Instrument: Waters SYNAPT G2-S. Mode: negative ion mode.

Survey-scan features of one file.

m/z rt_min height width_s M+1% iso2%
245.043 0.67 4.9e3 6 9 -
164.836 0.67 4.4e3 6 - -
197.808 0.69 5.2e4 6 - -
195.811 0.69 3.5e4 6 - -
199.805 0.69 2.3e4 6 - -
162.839 0.69 1.5e4 6 - -
160.842 0.71 1.6e4 6 - -
253.050 0.71 9.7e3 7 - -
124.008 0.72 3.7e5 5 2 3
271.004 0.72 8.2e4 7 5 7
166.018 0.72 7.9e4 4 - -
79.957 0.72 2.1e4 5 - -
286.059 0.72 1.7e4 4 - -
411.983 0.72 1.5e4 4 - -
308.098 0.72 1.4e4 5 - -
249.022 0.72 1.1e4 5 - -
152.002 0.72 9.7e3 7 - -
343.994 0.72 5.1e3 5 - -
154.018 0.72 4.4e3 4 - -
433.055 0.72 4.4e3 4 - -
298.023 0.72 4.2e3 6 - -
199.038 0.74 4.9e4 6 - -
195.051 0.74 3.1e4 5 8 -
256.050 0.74 1.2e4 5 - -
425.079 0.74 7.9e3 4 - -
196.028 0.74 7.2e3 5 - -
274.104 0.74 4.9e3 5 - -
135.031 0.77 2.1e4 7 5 -
507.148 0.77 1.0e4 6 - -
275.032 0.77 8.8e3 5 - -
414.069 0.77 5.6e3 6 - -
267.073 0.79 7.4e4 5 - -
128.035 0.79 2.7e4 5 5 -
210.008 0.79 1.6e4 7 - -
204.981 0.79 1.2e4 3 - -
167.021 0.79 9.9e3 6 - -
133.014 0.79 8.0e3 3 - -
564.995 0.79 7.5e3 7 - -
257.114 0.79 7.4e3 3 - -
417.999 0.79 7.0e3 7 10 17
367.124 0.79 5.8e3 5 - -
115.004 0.79 4.4e3 5 - -
102.056 0.79 4.3e3 7 - -
146.046 0.80 1.7e4 7 7 -
188.986 0.80 1.3e4 3 - -
305.069 0.80 1.3e4 5 - -
172.991 0.80 9.9e3 3 - -
212.002 0.80 5.6e3 4 - -
160.040 0.80 4.9e3 4 - -
239.997 0.80 4.9e3 4 - -
277.058 0.82 9.9e3 4 - -
180.066 0.82 5.4e3 5 - -
168.028 0.82 4.7e3 6 - -
201.038 0.84 4.9e4 4 - -
89.024 0.84 3.1e4 4 3 -
242.075 0.84 1.6e4 3 - -
130.062 0.84 6.6e3 4 - -
228.085 0.84 6.0e3 3 - -
200.055 0.84 5.3e3 6 - -
260.057 0.84 4.3e3 3 - -
198.049 0.85 4.4e3 4 - -
157.012 0.87 2.1e4 5 4 -
292.986 0.87 1.2e4 5 8 -
224.999 0.87 5.6e3 4 - -
360.973 0.87 5.2e3 5 - -
112.986 0.91 5.0e4 7 2 1
248.960 0.91 4.6e4 6 4 1
316.947 0.91 2.4e4 6 5 -
180.973 0.91 1.7e4 7 - -
332.921 0.91 1.1e4 6 6 10
384.934 0.91 1.0e4 6 7 -
400.908 0.91 9.9e3 6 7 11
264.934 0.91 8.3e3 6 - -
468.895 0.91 8.1e3 6 - -
484.869 0.91 6.6e3 6 - -
552.856 0.91 6.5e3 6 - -
536.883 0.91 6.4e3 6 - -
452.921 0.91 6.1e3 6 11 -
620.844 0.91 5.0e3 6 - -
416.882 0.91 4.5e3 6 - -
604.870 0.91 4.3e3 7 - -
174.956 0.95 4.8e3 4 - -
135.031 1.07 5.4e4 4 4 -
128.035 1.07 2.1e4 3 - -
167.021 1.07 8.8e3 3 - -
201.038 1.07 8.5e3 4 - -
240.049 1.07 8.3e3 4 - -
92.026 1.07 7.1e3 3 - -
286.055 1.07 6.8e3 3 - -
89.024 1.07 5.0e3 7 - -
151.026 1.09 1.7e5 6 5 2
108.020 1.09 9.6e3 6 - -
302.051 1.09 5.1e3 5 - -
325.041 1.11 1.8e4 5 - -
263.040 1.11 4.6e3 5 6 -
243.062 1.19 2.0e4 6 11 2
200.056 1.19 4.7e3 6 - -
180.067 1.24 1.4e4 6 10 -
130.087 1.33 1.5e4 22 8 -
283.164 1.33 1.1e4 15 - -
256.116 1.40 9.0e3 11 - -
198.075 1.45 9.3e3 22 9 -
420.149 1.55 1.0e4 6 22 -
267.073 1.57 1.3e5 6 10 1
335.060 1.57 1.3e4 9 14 3
557.134 1.57 5.6e3 5 25 7
135.031 1.57 4.6e3 9 10 -
283.068 2.28 7.1e3 8 10 -
232.059 2.60 1.7e4 9 9 2
351.132 2.60 8.6e3 6 24 -
164.072 2.61 3.1e4 8 10 1
147.045 2.61 5.0e3 8 10 -
188.986 2.61 5.0e3 9 8 6
218.103 3.05 1.3e4 4 12 -
286.091 3.05 6.1e3 4 8 -
172.991 3.10 1.2e4 8 8 4
432.173 3.12 2.9e4 7 19 11
203.082 3.65 1.7e4 6 13 1
212.002 3.65 1.3e4 7 10 5
271.070 3.65 1.0e4 6 14 -
225.064 3.65 4.9e3 7 - -
158.082 3.70 5.4e3 15 10 -
281.111 3.85 1.2e4 8 18 2
259.130 3.85 6.5e3 7 11 -
349.099 3.85 4.4e3 14 13 -
239.997 3.93 6.8e3 6 13 6
160.040 3.93 5.0e3 9 13 -
162.056 4.08 8.3e3 6 9 -
315.096 4.10 8.2e3 4 18 -
293.114 4.10 5.3e3 4 17 5
305.070 4.15 1.9e4 4 13 4
327.052 4.15 7.5e3 5 13 -
433.113 4.16 6.5e3 6 23 5
178.051 4.18 5.7e4 6 9 1
379.090 4.18 1.8e4 4 17 -
246.038 4.18 1.5e4 7 12 -
134.061 4.20 9.9e3 6 9 -
206.046 4.20 6.2e3 5 16 -
242.013 4.20 4.8e3 6 8 -
112.986 4.48 6.4e3 315 - -
192.066 4.75 5.8e3 7 14 -
260.054 4.75 5.4e3 6 12 -
295.129 4.81 4.6e3 5 21 -
285.170 4.83 7.2e4 5 13 2
353.158 4.83 2.1e4 5 14 3
160.040 4.90 1.8e5 6 7 1
404.192 4.98 8.3e3 5 19 -
190.051 5.03 4.8e3 5 11 -
146.061 5.03 4.4e3 7 11 -
404.192 5.16 6.6e3 6 22 -
243.124 5.26 1.6e4 5 13 -
265.105 5.26 8.7e3 5 14 -
229.144 5.31 1.1e4 6 11 -
297.132 5.31 4.2e3 6 13 -
172.098 5.34 4.8e3 8 10 -
184.098 5.36 1.2e4 7 11 -
252.085 5.36 4.5e3 7 13 -
162.056 5.38 1.0e4 6 9 -
410.130 5.38 5.4e3 6 15 -
241.108 5.43 5.5e3 5 11 -
263.090 5.43 4.8e3 5 12 -
615.345 5.48 1.1e4 6 28 -
233.043 5.48 1.0e4 8 9 -
195.065 5.48 7.5e3 6 - -
360.142 5.48 5.9e3 5 22 -
397.063 5.48 5.7e3 5 14 -
165.056 5.48 5.7e3 8 12 -
375.081 5.48 4.7e3 5 18 -
173.082 5.50 5.2e3 6 - -
172.098 5.54 5.7e4 6 7 -
367.184 5.54 2.1e4 5 14 -
240.085 5.54 2.0e4 6 11 -
74.025 5.54 8.1e3 6 - -
174.956 5.63 7.6e3 261 - -
248.960 5.63 5.1e3 81 - -
206.082 5.83 5.4e3 5 14 -
381.100 5.84 4.8e3 6 20 -
387.201 5.96 4.6e3 5 19 -
337.038 5.98 6.7e4 16 14 6
351.017 5.98 1.4e4 6 15 -
500.267 5.99 4.6e3 4 26 -
514.296 6.04 6.6e3 6 - -
216.124 6.04 4.7e3 5 - -
321.043 6.07 1.3e5 7 12 6
343.025 6.07 9.2e3 8 19 6
204.067 6.09 3.9e4 6 12 -
272.054 6.09 2.1e4 6 15 2
160.077 6.09 1.3e4 6 11 -
431.122 6.09 7.8e3 5 26 12
349.002 6.09 6.5e3 7 18 4
530.278 6.18 5.6e3 6 28 -
303.124 6.18 5.4e3 5 - -
393.064 6.18 4.3e3 10 19 6
271.061 6.21 2.8e4 6 14 4
287.056 6.21 1.1e4 6 16 -
287.150 6.21 5.3e3 5 - -
985.426 6.23 6.8e3 4 100 -
297.134 6.23 5.4e3 5 20 -
241.073 6.26 5.0e3 5 - -
377.069 6.29 2.2e4 8 18 4
269.045 6.31 1.2e5 5 12 4
209.079 6.31 2.6e4 4 9 -
187.097 6.31 2.4e4 4 9 -
329.102 6.31 8.6e3 5 20 -
277.066 6.31 6.2e3 4 - -
125.097 6.31 4.6e3 4 - -
360.148 6.34 1.5e4 4 17 -
245.139 6.36 4.5e3 3 - -
514.283 6.38 7.0e5 4 25 6
582.270 6.38 6.1e4 8 24 8
650.257 6.38 7.1e3 9 31 -
718.244 6.38 5.4e3 9 34 13
268.155 6.39 1.1e4 5 - -
381.227 6.41 1.2e4 5 21 -
186.114 6.44 9.6e3 5 - -
254.101 6.44 4.7e3 5 - -
273.077 6.44 4.3e3 6 13 -
512.267 6.54 4.9e4 4 26 -
343.212 6.54 5.5e3 13 - -
580.255 6.54 5.3e3 5 35 -
317.150 6.56 8.1e3 4 - -
365.232 6.56 6.5e3 3 27 -
498.288 6.59 6.0e3 5 22 -
287.056 6.62 1.8e4 5 16 5
423.274 6.62 8.3e3 6 32 -
253.051 6.64 2.6e5 3 11 -
379.212 6.66 6.2e3 3 31 -
255.066 6.69 8.9e4 4 13 -
333.170 6.69 6.7e3 11 24 -
285.040 6.71 1.3e4 4 13 -
487.236 6.71 1.2e4 5 30 6
367.068 6.71 5.7e3 4 - -
489.321 6.72 5.4e3 4 27 -
301.144 6.74 1.7e4 5 - -
319.166 6.74 4.8e3 4 - -
257.082 6.76 2.3e5 5 12 2
501.215 6.76 6.2e3 5 33 -
135.045 6.76 5.2e3 5 - -
283.061 6.78 1.3e4 4 - -
269.176 6.80 4.6e3 4 - -
498.288 6.82 4.5e4 5 25 -
269.139 6.82 9.5e3 4 - -
285.076 6.82 7.0e3 5 - -
291.121 6.82 6.0e3 4 - -
566.275 6.82 4.7e3 5 - -
485.220 6.84 9.2e4 4 22 -
507.202 6.84 2.0e4 4 25 -
299.056 6.86 2.1e4 4 14 -
201.113 6.86 1.8e4 8 9 -
223.095 6.86 1.4e4 8 11 -
496.272 6.86 4.2e3 5 - -
514.283 6.87 4.9e5 4 25 7
582.270 6.87 3.9e4 4 28 9
313.108 6.87 3.2e4 4 18 2
650.258 6.87 8.3e3 4 29 11
487.234 6.87 7.0e3 5 - -
517.282 6.89 5.6e3 4 20 13
407.279 6.94 7.6e3 5 27 -
575.189 6.96 6.8e3 5 25 -
252.073 6.96 6.5e3 5 - -
643.177 6.96 4.4e3 6 30 -
485.221 6.99 2.1e5 5 22 -
507.203 6.99 4.6e4 5 26 -
423.274 7.00 3.0e4 6 23 4
365.233 7.00 8.4e3 7 - -
491.262 7.00 7.7e3 7 - -
549.305 7.00 4.5e3 5 32 20
369.228 7.02 1.9e5 4 16 -
437.215 7.02 4.2e4 4 22 -
517.316 7.02 1.1e4 5 29 19
505.202 7.02 6.4e3 4 23 -
585.303 7.02 4.5e3 5 17 -
149.061 7.04 1.1e4 4 - -
217.048 7.04 8.7e3 4 - -
590.314 7.06 5.0e3 4 36 -
496.273 7.07 5.6e3 4 28 -
273.076 7.07 5.4e3 5 - -
271.061 7.09 4.4e5 4 13 1
165.019 7.09 1.3e4 4 - -
529.282 7.09 6.7e3 5 35 -
561.309 7.09 6.4e3 5 32 10
487.236 7.11 8.6e6 4 21 6
509.218 7.11 2.8e5 7 21 6
997.459 7.11 2.8e5 4 48 19
975.477 7.11 6.6e4 3 48 20
385.132 7.11 3.7e4 4 18 6
1019.440 7.11 2.5e4 4 47 21
1041.423 7.11 1.4e4 4 51 24
488.204 7.11 1.4e4 4 - -
488.271 7.11 8.6e3 4 - -
407.113 7.11 8.2e3 6 - -
488.137 7.11 6.0e3 8 - -
488.038 7.11 4.5e3 4 - -
165.979 7.12 1.3e5 5 7 6
577.205 7.12 2.2e4 9 23 5
134.007 7.12 5.6e3 5 - -
645.192 7.14 1.0e4 10 - -
713.179 7.14 4.4e3 10 - -
487.303 7.17 1.9e4 4 37 -
407.280 7.17 1.6e4 5 25 -
555.292 7.17 5.8e3 5 33 -
475.266 7.17 4.7e3 5 - -
503.337 7.19 8.4e3 5 29 -
569.332 7.19 6.8e3 5 34 58
269.045 7.20 5.8e5 4 12 -
301.071 7.20 4.3e3 4 - -
519.331 7.22 3.3e4 4 31 5
587.319 7.22 1.3e4 4 31 7
545.278 7.22 1.0e4 4 27 -
531.299 7.22 9.3e3 6 34 15
267.030 7.22 7.2e3 4 - -
369.227 7.22 5.5e3 7 - -
405.264 7.24 1.1e4 4 26 -
473.252 7.24 4.7e3 5 35 -
241.087 7.27 1.0e4 3 - -
365.233 7.29 1.7e4 4 - -
433.220 7.29 5.0e3 4 27 -
215.129 7.32 1.9e4 4 - -
237.111 7.32 1.1e4 4 - -
345.228 7.35 1.3e4 4 - -
367.210 7.35 6.7e3 4 17 -
481.207 7.35 6.1e3 5 27 -
471.241 7.35 5.4e3 6 40 -
283.061 7.37 6.6e3 3 - -
517.316 7.39 3.6e4 4 28 -
585.303 7.39 1.6e4 4 31 -
487.305 7.40 1.3e4 5 - -
297.113 7.42 1.7e5 4 15 2
498.288 7.42 8.4e4 4 24 -
503.337 7.42 6.0e4 4 28 -
571.324 7.42 2.0e4 4 35 6
566.275 7.42 7.0e3 4 29 -
319.095 7.42 6.2e3 4 - -
365.233 7.44 4.4e3 5 - -
423.274 7.46 3.5e4 4 26 4
331.248 7.46 1.7e4 5 - -
491.262 7.46 1.3e4 4 25 4
295.608 7.46 8.2e3 11 28 -
469.280 7.46 6.6e3 4 29 -
501.321 7.47 1.9e4 4 29 -
569.308 7.47 4.9e3 4 - -
242.176 7.47 4.6e3 4 - -
407.279 7.49 2.0e5 5 21 3
475.266 7.49 3.9e4 6 28 -
405.264 7.49 3.5e4 5 23 -
285.126 7.49 1.0e4 6 13 -
543.254 7.49 9.0e3 6 - -
469.225 7.49 8.4e3 5 24 -
473.250 7.49 7.1e3 5 39 -
485.289 7.54 7.8e3 5 29 -
453.284 7.54 5.7e3 5 - -
499.305 7.55 7.0e3 3 30 -
503.300 7.55 5.2e3 5 - -
301.202 7.59 9.7e3 5 - -
323.184 7.59 5.3e3 4 - -
501.321 7.60 1.3e5 4 27 -
487.305 7.60 5.4e4 5 28 -
569.308 7.60 4.3e4 4 29 8
329.233 7.60 1.8e4 4 18 -
555.292 7.60 9.5e3 5 32 -
353.233 7.62 3.6e4 4 - -
543.254 7.62 2.2e4 11 28 8
489.319 7.62 1.1e4 6 26 -
611.241 7.62 8.9e3 12 30 9
421.220 7.62 6.9e3 4 - -
783.500 7.62 5.4e3 3 - -
679.228 7.62 4.4e3 4 - -
475.267 7.64 1.9e5 7 22 4
257.082 7.64 5.7e3 4 - -
403.248 7.64 5.4e3 4 26 -
473.326 7.64 5.4e3 5 33 -
973.520 7.64 4.8e3 7 55 18
537.236 7.64 4.7e3 10 27 -
503.267 7.64 4.5e3 7 40 16
407.280 7.66 2.6e6 4 23 3
815.565 7.66 5.3e5 3 48 11
837.546 7.66 5.1e5 4 48 11
453.285 7.66 1.5e5 4 23 3
905.533 7.66 1.7e4 6 53 16
465.238 7.66 1.7e4 4 24 36
515.300 7.66 1.4e4 4 29 -
492.256 7.66 7.5e3 4 25 -
275.026 7.66 6.3e3 4 - -
447.134 7.66 4.3e3 4 - -
229.144 7.67 4.3e4 5 12 -
405.263 7.67 1.5e4 7 24 -
251.126 7.67 1.3e4 5 12 -
681.393 7.67 6.5e3 3 38 -
471.241 7.69 1.1e5 5 22 8
767.456 7.69 2.1e4 4 44 -
493.223 7.69 2.1e4 5 28 10
503.336 7.69 1.2e4 5 29 -
527.267 7.72 1.2e4 6 28 -
287.222 7.72 5.0e3 5 - -
326.049 7.72 4.3e3 6 - -
545.313 7.74 2.0e4 5 27 -
616.221 7.74 1.5e4 13 29 15
315.196 7.74 1.3e4 5 - -
333.206 7.74 1.0e4 5 - -
419.204 7.74 9.8e3 5 - -
